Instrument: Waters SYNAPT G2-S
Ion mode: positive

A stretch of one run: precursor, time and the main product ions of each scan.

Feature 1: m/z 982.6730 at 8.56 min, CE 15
m/z 828.8831, Int. 669; m/z 838.5677, Int. 618; m/z 846.0868, Int. 492; m/z 851.0528, Int. 870; m/z 891.0632, Int. 999; m/z 891.8133, Int. 467; m/z 900.8301, Int. 468; m/z 928.3361, Int. 579; m/z 931.5494, Int. 783; m/z 939.4684, Int. 484; m/z 947.4014, Int. 493; m/z 959.5991, Int. 910; m/z 962.3513, Int. 532; m/z 968.7993, Int. 740

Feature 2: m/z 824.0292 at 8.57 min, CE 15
m/z 86.0971, Int. 497; m/z 110.0726, Int. 575; m/z 120.0811, Int. 890; m/z 129.1030, Int. 600; m/z 712.6473, Int. 765; m/z 744.1020, Int. 505; m/z 773.6136, Int. 559; m/z 785.4150, Int. 839; m/z 802.8401, Int. 475; m/z 806.3540, Int. 999; m/z 806.7482, Int. 444; m/z 820.1669, Int. 641; m/z 820.5721, Int. 456; m/z 821.5873, Int. 581

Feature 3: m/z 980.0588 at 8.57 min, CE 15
m/z 795.5049, Int. 554; m/z 851.4359, Int. 785; m/z 858.3554, Int. 733; m/z 923.5848, Int. 864; m/z 931.6586, Int. 807; m/z 942.1533, Int. 513; m/z 948.2760, Int. 623; m/z 950.7015, Int. 660; m/z 950.9195, Int. 917; m/z 960.4088, Int. 999; m/z 976.6281, Int. 649; m/z 977.7543, Int. 796; m/z 977.9813, Int. 917; m/z 980.0545, Int. 844

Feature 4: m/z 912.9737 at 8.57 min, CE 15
m/z 84.0813, Int. 476; m/z 120.0807, Int. 460; m/z 805.2931, Int. 595; m/z 810.1411, Int. 500; m/z 815.0601, Int. 999; m/z 840.0519, Int. 725; m/z 875.1117, Int. 568; m/z 881.6732, Int. 565; m/z 892.7296, Int. 606; m/z 894.3462, Int. 544; m/z 895.9858, Int. 510; m/z 899.3139, Int. 783; m/z 909.8025, Int. 491; m/z 910.0899, Int. 618

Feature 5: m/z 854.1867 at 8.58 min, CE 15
m/z 86.0967, Int. 756; m/z 120.0806, Int. 632; m/z 129.1025, Int. 737; m/z 136.0755, Int. 685; m/z 738.0622, Int. 636; m/z 746.9286, Int. 513; m/z 749.5723, Int. 577; m/z 774.7630, Int. 492; m/z 776.3638, Int. 520; m/z 796.1105, Int. 528; m/z 804.9936, Int. 678; m/z 819.8253, Int. 500; m/z 850.5394, Int. 999; m/z 850.6970, Int. 745

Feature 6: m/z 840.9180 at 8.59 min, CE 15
m/z 59.9172, Int. 863; m/z 68.9702, Int. 622; m/z 72.0241, Int. 848; m/z 84.0808, Int. 570; m/z 103.9300, Int. 626; m/z 120.0807, Int. 614; m/z 125.8712, Int. 811; m/z 129.1020, Int. 999; m/z 255.0600, Int. 542; m/z 703.7120, Int. 629; m/z 804.8664, Int. 618; m/z 829.0797, Int. 551; m/z 834.0522, Int. 601; m/z 836.1155, Int. 638

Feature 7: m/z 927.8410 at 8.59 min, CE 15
m/z 120.0811, Int. 713; m/z 692.2232, Int. 790; m/z 765.8352, Int. 615; m/z 789.7676, Int. 863; m/z 791.2077, Int. 814; m/z 804.1959, Int. 525; m/z 810.6157, Int. 748; m/z 845.1747, Int. 690; m/z 851.7914, Int. 999; m/z 874.3422, Int. 786; m/z 884.4556, Int. 650; m/z 913.2880, Int. 585; m/z 919.2382, Int. 570; m/z 925.5002, Int. 716

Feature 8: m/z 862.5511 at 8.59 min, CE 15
m/z 86.0969, Int. 611; m/z 110.0715, Int. 615; m/z 120.0807, Int. 753; m/z 129.1017, Int. 605; m/z 147.0729, Int. 986; m/z 762.7101, Int. 425; m/z 808.8815, Int. 671; m/z 813.2271, Int. 999; m/z 813.4327, Int. 473; m/z 819.0459, Int. 467; m/z 824.4125, Int. 759; m/z 832.6127, Int. 650; m/z 835.6535, Int. 401; m/z 841.5620, Int. 399

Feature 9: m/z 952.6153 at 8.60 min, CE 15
m/z 84.0808, Int. 958; m/z 86.0961, Int. 823; m/z 120.0812, Int. 716; m/z 706.9033, Int. 599; m/z 779.1672, Int. 622; m/z 798.6239, Int. 618; m/z 878.1594, Int. 639; m/z 908.9442, Int. 999; m/z 920.1463, Int. 765; m/z 927.6934, Int. 815; m/z 930.7332, Int. 673; m/z 946.2701, Int. 629; m/z 948.4891, Int. 715; m/z 949.0232, Int. 625

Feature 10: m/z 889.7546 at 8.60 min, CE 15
m/z 86.0956, Int. 687; m/z 120.0812, Int. 739; m/z 136.0761, Int. 933; m/z 733.2062, Int. 876; m/z 751.1205, Int. 737; m/z 766.7814, Int. 612; m/z 798.7383, Int. 612; m/z 799.5021, Int. 568; m/z 817.3870, Int. 699; m/z 843.5958, Int. 857; m/z 848.3115, Int. 901; m/z 855.1819, Int. 600; m/z 864.6617, Int. 999; m/z 881.3945, Int. 821

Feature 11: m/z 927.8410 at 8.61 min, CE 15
m/z 110.0715, Int. 485; m/z 137.9860, Int. 637; m/z 387.7224, Int. 942; m/z 764.7654, Int. 896; m/z 851.4128, Int. 707; m/z 864.8345, Int. 473; m/z 886.1567, Int. 486; m/z 893.3690, Int. 478; m/z 911.6998, Int. 697; m/z 914.4647, Int. 721; m/z 922.6801, Int. 575; m/z 923.2618, Int. 483; m/z 924.0480, Int. 529; m/z 927.8313, Int. 999

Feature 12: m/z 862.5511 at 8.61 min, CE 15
m/z 84.0812, Int. 844; m/z 120.0817, Int. 850; m/z 136.0763, Int. 999; m/z 698.4213, Int. 887; m/z 734.9105, Int. 738; m/z 749.4092, Int. 736; m/z 772.1099, Int. 788; m/z 791.9304, Int. 953; m/z 808.4312, Int. 755; m/z 820.5603, Int. 713; m/z 835.0447, Int. 910; m/z 840.2073, Int. 876; m/z 849.6105, Int. 745; m/z 851.3954, Int. 765
